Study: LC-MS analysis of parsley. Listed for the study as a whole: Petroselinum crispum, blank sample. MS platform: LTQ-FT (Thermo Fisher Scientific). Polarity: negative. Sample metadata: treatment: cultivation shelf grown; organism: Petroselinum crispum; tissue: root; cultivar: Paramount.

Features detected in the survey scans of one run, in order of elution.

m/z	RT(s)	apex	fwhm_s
617.134	810	2.9e4	13
861.274	810	2.7e4	15
763.192	810	1.7e4	8
959.250	810	1.6e4	13
878.262	810	1.3e4	9
533.184	810	1.2e4	13
371.119	812	4.4e4	11
812.268	812	3.2e4	36
634.124	812	2.4e4	9
830.182	812	1.7e4	29
827.267	812	1.5e4	18
179.056	814	3.4e4	14
781.188	814	3.3e4	31
789.252	814	2.5e4	15
863.290	814	2.2e4	10
1161.267	814	1.9e4	18
606.161	814	1.8e4	17
329.073	814	1.3e4	12
723.220	816	1.5e4	10
313.041	816	1.3e4	14
605.134	816	1.3e4	10
829.295	818	6.9e4	34
813.192	818	6.7e4	16
403.109	818	6.4e4	10
286.042	818	4.8e4	14
179.056	818	3.4e4	14
488.162	818	1.7e4	25
488.066	818	1.7e4	14
1153.295	818	1.3e4	12
439.086	820	7.1e4	25
471.076	820	5.4e4	14
269.051	820	5.1e4	20
470.152	820	4.9e4	16
251.041	820	3.5e4	18
342.112	820	3.4e4	23
813.271	820	1.4e4	32
369.115	820	1.2e4	12
612.189	822	5.4e4	10
519.157	822	3.8e4	27
545.220	822	2.3e4	10
